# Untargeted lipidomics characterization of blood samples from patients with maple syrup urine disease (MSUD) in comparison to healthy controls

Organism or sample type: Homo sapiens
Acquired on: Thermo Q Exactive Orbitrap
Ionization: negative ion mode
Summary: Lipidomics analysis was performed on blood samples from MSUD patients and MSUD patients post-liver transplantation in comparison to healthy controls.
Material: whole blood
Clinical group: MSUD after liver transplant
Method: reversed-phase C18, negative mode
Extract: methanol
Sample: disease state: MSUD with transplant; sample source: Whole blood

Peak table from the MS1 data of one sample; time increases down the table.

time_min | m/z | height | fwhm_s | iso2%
2.67 | 898.4342 | 3.4e4 | 3 | -
2.67 | 345.2821 | 3.2e4 | 3 | -
2.67 | 499.3647 | 2.8e4 | 2 | -
2.67 | 485.0033 | 2.6e4 | 16 | -
2.67 | 833.5378 | 2.4e4 | 8 | -
2.67 | 915.5794 | 1.8e4 | 9 | -
2.67 | 155.1066 | 1.6e4 | 12 | -
2.68 | 447.2704 | 1.0e5 | 3 | -
2.68 | 539.5044 | 7.3e4 | 3 | -
2.68 | 687.4601 | 6.3e4 | 4 | -
2.68 | 768.4823 | 5.8e4 | 8 | -
2.68 | 468.2888 | 4.6e4 | 23 | -
2.68 | 897.5691 | 3.8e4 | 6 | -
2.68 | 311.2226 | 3.8e4 | 6 | -
2.68 | 248.0800 | 3.1e4 | 21 | -
2.68 | 465.0086 | 2.6e4 | 13 | -
2.68 | 245.1392 | 2.3e4 | 18 | -
2.68 | 197.1538 | 2.2e4 | 8 | -
2.68 | 261.0981 | 2.1e4 | 7 | -
2.69 | 677.4874 | 1.4e5 | 3 | -
2.69 | 870.5492 | 9.4e4 | 10 | -
2.69 | 159.9777 | 4.0e4 | 38 | -
2.69 | 145.0858 | 3.2e4 | 93 | -
2.69 | 503.4109 | 2.7e4 | 10 | -
2.69 | 238.9683 | 2.3e4 | 7 | -
2.69 | 214.1524 | 1.9e4 | 14 | -
2.69 | 203.0289 | 1.9e4 | 17 | -
2.70 | 359.2957 | 1.3e5 | 3 | -
2.70 | 159.9745 | 1.2e5 | 38 | -
2.70 | 680.4512 | 1.0e5 | 3 | -
2.70 | 795.5016 | 6.7e4 | 13 | -
2.70 | 1139.6693 | 5.9e4 | 2 | -
2.70 | 297.0467 | 4.8e4 | 5 | -
2.70 | 918.6065 | 4.1e4 | 7 | -
2.70 | 563.3717 | 2.7e4 | 2 | -
2.70 | 179.0553 | 2.2e4 | 30 | -
2.70 | 429.2133 | 2.1e4 | 6 | -
2.70 | 165.0183 | 1.9e4 | 6 | -
2.71 | 540.2716 | 8.0e4 | 3 | -
2.71 | 916.5915 | 5.4e4 | 7 | -
2.71 | 443.2299 | 4.7e4 | 2 | -
2.71 | 839.5272 | 3.7e4 | 11 | -
2.71 | 730.4669 | 2.8e4 | 7 | -
2.71 | 408.2678 | 2.2e4 | 5 | -
2.71 | 343.2125 | 1.9e4 | 4 | -
2.71 | 240.0587 | 1.8e4 | 3 | -
2.71 | 137.0261 | 1.5e4 | 7 | -
2.71 | 331.1401 | 1.5e4 | 5 | -
2.71 | 323.1685 | 1.4e4 | 6 | -
2.72 | 872.5658 | 1.4e5 | 8 | -
2.72 | 146.9647 | 7.2e4 | 27 | -
2.72 | 641.5725 | 6.1e4 | 4 | -
2.72 | 743.9003 | 5.7e4 | 3 | -
2.72 | 480.2388 | 5.7e4 | 7 | -
2.72 | 156.9799 | 5.0e4 | 37 | -
2.72 | 160.9727 | 4.3e4 | 25 | -
2.72 | 596.4298 | 4.1e4 | 2 | -
2.72 | 255.2189 | 3.8e4 | 20 | -
2.72 | 217.0389 | 3.2e4 | 94 | -
2.72 | 529.3908 | 3.2e4 | 3 | -
2.72 | 138.0183 | 2.0e4 | 20 | -
2.72 | 270.2156 | 1.9e4 | 4 | -
2.72 | 711.4610 | 1.9e4 | 3 | -
2.72 | 445.2399 | 1.8e4 | 2 | -
2.72 | 579.4990 | 1.7e4 | 4 | -
2.73 | 703.5033 | 1.6e5 | 3 | -
2.73 | 403.2641 | 1.4e5 | 7 | -
2.73 | 467.2864 | 1.4e5 | 17 | -
2.73 | 848.5085 | 1.2e5 | 4 | -
2.73 | 470.2613 | 1.0e5 | 7 | -
2.73 | 725.5211 | 6.0e4 | 5 | -
2.73 | 802.5253 | 5.7e4 | 7 | -
2.73 | 403.3065 | 5.5e4 | 4 | -
2.73 | 259.1185 | 4.5e4 | 26 | -
2.73 | 862.5820 | 3.9e4 | 6 | -
2.73 | 443.2425 | 3.7e4 | 8 | -
2.73 | 393.2776 | 3.4e4 | 3 | -
2.73 | 569.4057 | 3.3e4 | 7 | -
2.73 | 914.5759 | 3.1e4 | 11 | -
2.73 | 459.3487 | 3.1e4 | 4 | -
2.73 | 361.2781 | 2.8e4 | 17 | -
2.73 | 355.2856 | 2.2e4 | 19 | -
2.73 | 860.5653 | 2.1e4 | 6 | -
2.73 | 570.1734 | 1.9e4 | 20 | -
2.73 | 1165.6838 | 1.8e4 | 2 | -
2.73 | 317.1604 | 1.7e4 | 4 | -
2.74 | 766.4767 | 4.3e4 | 2 | -
2.74 | 760.5150 | 2.8e4 | 3 | -
2.74 | 236.9919 | 2.6e4 | 16 | -
2.75 | 492.3459 | 1.3e5 | 3 | -
2.75 | 937.4851 | 1.2e5 | 4 | -
2.75 | 913.4853 | 9.1e4 | 4 | -
2.75 | 756.9077 | 4.1e4 | 2 | -
2.75 | 331.2944 | 1.5e4 | 2 | -
2.75 | 1099.0436 | 1.1e5 | 2 | -
2.75 | 524.2764 | 7.7e4 | 3 | -
2.75 | 474.3623 | 6.7e4 | 2 | -
2.75 | 842.5552 | 4.9e4 | 8 | -
2.75 | 901.5456 | 4.1e4 | 6 | -
2.75 | 898.5813 | 3.7e4 | 10 | -
